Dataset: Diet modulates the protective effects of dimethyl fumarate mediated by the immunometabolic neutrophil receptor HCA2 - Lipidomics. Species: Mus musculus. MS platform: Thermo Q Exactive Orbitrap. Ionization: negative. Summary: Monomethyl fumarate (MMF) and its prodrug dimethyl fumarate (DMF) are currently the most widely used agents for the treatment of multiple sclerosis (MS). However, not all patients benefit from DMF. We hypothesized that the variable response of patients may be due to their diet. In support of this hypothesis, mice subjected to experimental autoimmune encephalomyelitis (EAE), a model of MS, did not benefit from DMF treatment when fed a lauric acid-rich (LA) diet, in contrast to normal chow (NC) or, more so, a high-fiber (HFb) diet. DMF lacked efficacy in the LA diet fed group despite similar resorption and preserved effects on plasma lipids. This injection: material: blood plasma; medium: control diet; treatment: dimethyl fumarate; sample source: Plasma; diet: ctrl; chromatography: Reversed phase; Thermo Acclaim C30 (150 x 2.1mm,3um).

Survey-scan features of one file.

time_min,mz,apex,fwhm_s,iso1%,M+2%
12.97,1701.2123,1.3e5,23,95,104
12.97,2612.7751,1.0e5,16,-,-
12.97,1838.1996,1.0e5,16,121,-
12.97,1796.2225,9.1e4,23,87,-
12.97,1769.2079,9.0e4,23,118,-
12.97,944.6201,9.0e4,23,-,-
12.97,840.5741,8.3e4,19,-,-
12.97,1611.1813,7.3e4,12,-,-
12.97,1821.2146,6.4e4,32,-,-
13.03,1734.3087,6.0e5,13,98,69
13.03,836.5818,5.8e5,16,58,-
13.03,869.6770,5.7e5,16,53,-
13.03,1847.2284,5.7e5,19,112,62
13.03,870.6232,4.3e5,19,-,-
13.03,822.5827,4.1e5,23,56,49
13.03,1824.1750,3.7e5,23,103,62
13.03,1915.2156,3.5e5,16,114,65
13.03,1802.2965,3.4e5,16,124,74
13.03,914.6146,3.0e5,26,77,22
13.03,2522.9039,2.9e5,13,72,-
13.03,845.6346,2.8e5,16,-,-
13.03,1892.1584,2.5e5,19,86,60
13.03,937.6635,2.5e5,23,72,-
13.03,2590.8953,2.4e5,13,-,-
13.03,1983.2025,2.2e5,19,94,75
13.03,2635.8261,2.2e5,13,96,-
13.03,899.6881,2.2e5,13,69,-
13.03,2566.8375,2.2e5,13,138,106
13.03,1870.2841,2.1e5,16,134,85
13.03,2454.9171,2.0e5,13,-,-
13.03,913.6212,2.0e5,19,-,-
13.03,886.5992,1.9e5,16,60,-
13.03,982.6010,1.9e5,29,73,-
13.03,1050.5901,1.8e5,36,63,-
13.03,958.5577,1.7e5,29,52,48
13.03,1938.2712,1.6e5,13,-,-
13.03,2703.8125,1.5e5,13,-,-
13.03,1073.6363,1.3e5,22,-,-
13.03,846.5666,1.3e5,32,-,-
13.03,1237.8159,1.3e5,13,-,-
13.03,917.5863,1.2e5,26,-,-
13.03,985.6169,1.1e5,16,-,-
13.03,1008.6268,1.0e5,29,-,-
13.03,1906.1819,9.5e4,23,74,-
13.03,2770.7935,9.0e4,13,104,-
13.03,1793.2653,8.9e4,13,-,-
13.03,1098.5428,8.4e4,26,-,-
13.03,1814.1402,6.2e4,19,-,-
13.08,1127.6104,7.2e5,22,55,19
13.08,788.5623,3.0e5,13,55,-
13.08,872.6516,1.5e5,19,74,-
13.08,1005.6527,1.5e5,22,64,-
13.08,981.6055,1.4e5,19,-,-
13.08,1118.5775,1.3e5,36,68,-
13.08,1960.1440,1.3e5,32,83,80
13.08,2051.1849,1.3e5,17,116,-
13.08,940.6384,1.1e5,22,-,-
13.08,861.6728,1.1e5,13,-,-
13.08,2794.8437,9.8e4,13,-,-
13.08,1076.6109,9.0e4,23,-,-
13.08,1030.5556,8.8e4,26,-,-
13.08,910.6487,8.4e4,35,-,-
13.08,2028.1294,7.6e4,13,130,-
13.14,1104.5585,7.3e5,32,55,23
13.14,1172.5457,4.4e5,32,64,22
13.14,1195.5993,3.7e5,19,66,24
13.14,1263.5849,2.5e5,23,55,-
13.14,1026.5442,1.6e5,29,-,-
13.14,1331.5720,1.5e5,23,68,-
13.14,1049.5929,1.2e5,19,-,-
13.14,1186.5646,1.0e5,35,74,-
13.14,1094.5280,1.0e5,32,-,-
13.14,1053.5593,9.8e4,32,75,-
13.14,1141.6269,9.6e4,19,-,-
13.14,1114.5117,9.1e4,29,-,-
13.14,2119.1725,9.0e4,13,118,-
13.14,985.5735,8.9e4,32,-,-
13.14,1144.5994,8.1e4,20,-,-
13.14,786.6038,7.8e4,19,-,-
13.14,1028.5461,7.3e4,37,-,-
13.14,976.6294,6.5e4,16,-,-
13.14,405.1901,6.0e4,23,-,-
13.19,780.6382,3.9e5,12,46,-
13.19,1240.5324,3.1e5,23,51,17
13.19,1308.5212,1.9e5,19,66,-
13.19,1376.5076,1.3e5,16,49,-
13.19,1399.5620,1.1e5,20,73,-
13.19,1254.5540,1.0e5,23,-,-
13.19,894.6268,9.3e4,25,-,-
13.19,1162.5161,8.1e4,26,-,-
13.19,818.5728,7.3e4,13,-,-
13.19,1230.5031,6.6e4,16,-,-
13.19,1444.4980,6.5e4,19,-,-
13.19,1467.5503,6.4e4,19,-,-
13.19,1189.5341,5.0e4,22,-,-
13.19,922.5838,4.7e4,39,-,-
13.19,1391.5321,4.7e4,22,-,-
13.19,1458.5179,4.1e4,24,-,-
13.25,826.6444,6.7e5,12,52,15
13.25,718.5417,2.1e5,16,50,-
13.25,1211.8035,1.9e5,16,62,-
13.25,928.5716,1.8e5,16,62,-
13.25,1548.8795,1.3e5,16,76,87
13.25,1165.7961,1.3e5,16,-,-
13.25,709.5543,1.1e5,13,-,-
13.25,996.5584,8.8e4,13,64,-
13.25,966.5712,5.4e4,53,-,-
13.25,1257.5220,4.1e4,39,-,-
13.29,796.5503,7.8e5,16,46,12
13.29,864.5371,3.5e5,16,47,-
13.29,798.6049,3.4e5,19,53,-
13.29,932.5256,2.9e5,16,48,-
13.29,1000.5129,1.9e5,16,46,-
13.29,1068.5001,1.2e5,16,43,-
13.29,786.5266,7.5e4,13,-,-
13.29,1753.2301,4.8e4,16,-,-
13.29,1280.5727,4.1e4,26,-,-
13.35,926.6142,7.5e5,19,56,16
13.35,965.6227,7.3e5,16,55,15
13.35,1033.6103,5.0e5,16,53,18
13.35,950.6141,3.7e5,19,47,22
13.35,1101.5979,3.4e5,16,58,15
13.35,844.5505,2.9e5,16,53,-
13.35,770.5735,2.6e5,22,-,-
13.35,1018.6027,2.2e5,19,54,-
13.35,1169.5859,2.1e5,18,69,17
13.35,868.6125,2.0e5,13,-,-
13.35,1237.5729,1.8e5,18,58,-
13.35,912.5387,1.7e5,16,46,-
13.35,1086.5897,1.6e5,16,58,-
13.35,980.5259,1.3e5,13,57,-
13.35,822.6102,1.1e5,16,44,-
13.35,767.6102,1.0e5,13,-,-
13.35,792.5996,9.4e4,13,-,-
13.35,1154.5769,9.4e4,16,70,-
13.35,1048.5140,8.7e4,16,-,-
13.35,819.6198,8.6e4,16,-,-
13.35,1136.4864,8.3e4,13,-,-
13.35,1023.5799,7.6e4,22,-,-
13.35,1373.5479,7.5e4,18,53,-
13.35,911.6540,6.9e4,19,-,-
13.35,1047.6281,6.5e4,13,-,-
13.35,979.6422,6.4e4,13,-,-
13.35,867.6347,6.2e4,33,-,-
13.35,1222.5643,6.1e4,18,-,-
13.35,1290.5505,5.9e4,16,-,-
13.35,955.5928,5.6e4,22,-,-
13.35,1091.5696,5.5e4,16,-,-
13.35,785.5829,4.8e4,13,-,-
13.35,1183.6018,4.7e4,16,-,-
13.35,1251.5875,4.1e4,16,-,-
13.41,777.4744,2.3e5,13,39,-
13.41,767.4457,2.0e5,13,-,-
13.41,1305.5612,1.0e5,18,71,-
13.41,881.6805,7.1e4,17,-,-
13.41,632.5513,5.8e4,13,-,-
13.41,649.5423,5.2e4,12,-,-
13.41,1441.5367,5.0e4,17,-,-
13.46,812.5466,5.2e5,17,50,12
13.46,880.5340,2.7e5,17,47,14
13.46,948.5217,2.3e5,14,49,-
13.46,1016.5096,1.5e5,14,48,-
13.46,1084.4964,1.1e5,14,63,-
13.46,1152.4850,8.5e4,14,47,-
13.46,1220.4706,6.2e4,10,-,-
13.46,688.5923,5.0e4,10,-,-
13.46,1288.4577,4.4e4,10,-,-
13.46,888.5391,3.9e4,14,-,-
13.51,1468.8950,5.3e5,14,82,39
13.51,838.6010,3.3e5,14,48,-
13.51,934.6604,1.3e5,20,56,-
13.51,824.6208,7.0e4,41,47,-
13.51,888.6136,4.9e4,20,-,-
13.51,1020.6178,4.3e4,33,46,-
13.55,842.6328,7.1e5,13,50,29
13.55,722.5169,3.9e5,14,42,11
13.55,790.5772,2.6e5,12,54,-
13.55,940.6849,2.5e5,14,57,19
13.55,1456.8937,2.2e5,14,82,42
13.55,1381.8626,2.2e5,13,80,36
13.55,1536.8819,9.1e4,14,73,37
13.55,1008.6735,7.8e4,12,-,-
13.55,1100.8400,6.0e4,9,70,-
13.55,1604.8666,4.4e4,10,68,-
13.55,974.5766,4.3e4,10,79,-
13.55,858.5616,4.2e4,16,-,-
13.55,962.6631,4.1e4,9,-,-
13.55,926.5591,4.0e4,12,-,-
13.55,812.5842,4.0e4,39,-,-
13.57,869.6513,5.8e5,13,47,12
13.57,920.6495,4.2e5,13,61,18
13.57,1494.9103,4.0e5,16,80,42
13.57,868.6480,3.0e5,21,-,-
13.57,896.6880,1.8e5,13,53,-
13.57,1449.8512,1.1e5,13,88,-
13.57,988.6367,1.1e5,10,58,-
13.57,1562.8964,6.3e4,10,102,-
13.57,866.6770,4.1e4,9,-,-
13.57,937.6364,4.0e4,10,-,-
13.62,786.5698,1.5e5,15,53,-
